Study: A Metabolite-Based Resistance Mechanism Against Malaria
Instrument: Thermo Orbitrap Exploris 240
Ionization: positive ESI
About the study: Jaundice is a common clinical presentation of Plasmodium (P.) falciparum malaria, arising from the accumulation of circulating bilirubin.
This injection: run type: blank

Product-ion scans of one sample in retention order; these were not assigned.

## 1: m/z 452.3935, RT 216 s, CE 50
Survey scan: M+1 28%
52.2693(100); 57.0702(92); 217.1868(83); 126.3869(82); 61.2987(80); 199.4279(78); 104.6514(76); 179.6801(76); 101.5433(75)

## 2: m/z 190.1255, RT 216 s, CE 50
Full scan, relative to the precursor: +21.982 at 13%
65.0307(100); 155.9040(79); 53.0205(75); 79.0101(73); 134.1664(67)

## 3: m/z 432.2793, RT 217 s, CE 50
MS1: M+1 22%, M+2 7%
408.2479(100); 327.2930(100); 123.9074(95); 94.9643(95)

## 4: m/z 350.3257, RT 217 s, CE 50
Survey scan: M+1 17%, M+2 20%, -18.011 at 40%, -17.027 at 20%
94.7037(100); 76.4274(92); 340.7749(88); 280.8437(80); 157.4180(78); 68.3457(76); 115.3500(75); 201.5984(74)

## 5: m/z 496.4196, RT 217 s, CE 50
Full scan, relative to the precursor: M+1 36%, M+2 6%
89.0596(100); 228.4186(82); 82.7591(73); 161.3986(71); 338.2430(68); 93.8041(66); 259.3059(64)

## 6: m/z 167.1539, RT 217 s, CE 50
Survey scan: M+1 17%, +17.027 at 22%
167.1545(100); 94.9570(56); 144.9877(55); 42.6479(52); 90.4419(48); 44.2002(46); 67.4659(44); 113.5989(42); 42.6503(40)

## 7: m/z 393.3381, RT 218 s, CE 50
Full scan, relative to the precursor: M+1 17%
322.2521(100); 251.1675(19); 97.3046(11); 242.4843(10); 103.5465(10)

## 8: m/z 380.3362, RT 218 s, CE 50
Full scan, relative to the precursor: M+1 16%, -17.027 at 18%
362.3719(100); 123.1885(94); 252.3808(86); 112.2154(83); 58.9077(79); 87.9229(77)

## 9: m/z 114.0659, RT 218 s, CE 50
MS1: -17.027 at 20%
44.0494(100); 114.0665(95)

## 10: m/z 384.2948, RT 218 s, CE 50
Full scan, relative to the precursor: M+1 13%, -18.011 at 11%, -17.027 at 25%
57.4774(100); 128.5183(96); 217.3339(81)

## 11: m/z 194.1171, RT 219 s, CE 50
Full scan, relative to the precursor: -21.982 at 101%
135.0441(100); 194.1174(53); 58.0652(28); 107.0490(19); 56.9358(15)

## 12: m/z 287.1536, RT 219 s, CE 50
180.0808(100); 177.0674(70); 181.0887(34); 97.0051(29); 81.0698(24)

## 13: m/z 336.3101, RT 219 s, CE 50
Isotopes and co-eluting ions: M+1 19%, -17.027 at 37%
102.5653(100); 333.6885(95); 142.8257(90); 167.3954(90); 109.2502(85)

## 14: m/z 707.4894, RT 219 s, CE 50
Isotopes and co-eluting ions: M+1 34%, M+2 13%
161.2364(100); 241.6890(94); 110.9431(91); 281.6999(91); 434.1075(82)

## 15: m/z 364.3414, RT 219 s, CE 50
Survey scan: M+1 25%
51.0034(100); 296.9131(99); 206.8920(98); 342.6605(92)

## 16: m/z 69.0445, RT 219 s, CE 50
69.0445(100); 56.4694(18)

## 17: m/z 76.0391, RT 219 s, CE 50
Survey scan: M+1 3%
76.0389(100); 63.8304(23)

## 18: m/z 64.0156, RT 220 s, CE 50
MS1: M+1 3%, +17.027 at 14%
54.3892(100); 45.4519(99)

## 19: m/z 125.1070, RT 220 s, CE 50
125.1070(100); 40.2928(13); 72.8840(11); 47.7081(11); 71.4253(11); 41.5913(10); 68.5808(10); 45.6141(10); 41.8923(10)

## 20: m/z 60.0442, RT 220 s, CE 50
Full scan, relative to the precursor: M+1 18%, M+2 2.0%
60.0443(100); 43.0178(31); 42.0337(1)

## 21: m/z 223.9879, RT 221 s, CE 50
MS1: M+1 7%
94.5727(100); 149.0919(78); 69.7170(77); 91.9246(73); 167.6037(72)

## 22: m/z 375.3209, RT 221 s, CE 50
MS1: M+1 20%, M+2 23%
305.3216(100); 254.0201(100); 314.1963(99); 160.1083(99); 70.1011(96); 150.8495(96); 78.9236(91); 259.9093(91); 61.9456(89); 307.1556(87)

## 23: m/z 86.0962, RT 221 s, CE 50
86.0965(100); 86.0599(48)

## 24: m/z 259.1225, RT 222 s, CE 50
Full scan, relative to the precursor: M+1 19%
167.0732(100); 228.4243(28); 55.8644(27); 71.0105(26); 70.6962(26); 59.5132(25); 155.3847(25); 125.6401(24)

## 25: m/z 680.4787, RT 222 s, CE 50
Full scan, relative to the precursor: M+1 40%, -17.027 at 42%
203.9455(100); 268.3900(94); 136.6844(92); 114.4025(82)

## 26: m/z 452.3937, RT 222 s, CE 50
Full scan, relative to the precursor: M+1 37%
89.0594(100); 158.1654(66); 302.5765(62); 101.7918(61); 73.8135(57)

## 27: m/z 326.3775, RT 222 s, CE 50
326.3767(100); 168.5352(64); 207.0969(57); 109.2820(48)

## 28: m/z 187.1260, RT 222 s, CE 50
119.9755(100); 118.9676(60); 88.0219(49); 148.9077(39)

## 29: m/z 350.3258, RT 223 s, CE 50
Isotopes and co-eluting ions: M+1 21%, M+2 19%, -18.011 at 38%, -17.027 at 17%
137.1114(100); 180.0107(99); 54.9063(97); 272.8401(94); 288.9525(94); 200.0924(92); 130.8648(92); 254.9281(92); 123.0730(92); 242.9828(90)

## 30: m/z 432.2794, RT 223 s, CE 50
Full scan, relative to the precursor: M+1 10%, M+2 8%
261.5289(100); 52.9123(96); 83.9877(95); 60.8731(91); 228.4189(89); 217.5365(86); 154.7820(84); 59.4790(81); 65.5922(78); 193.1057(78)
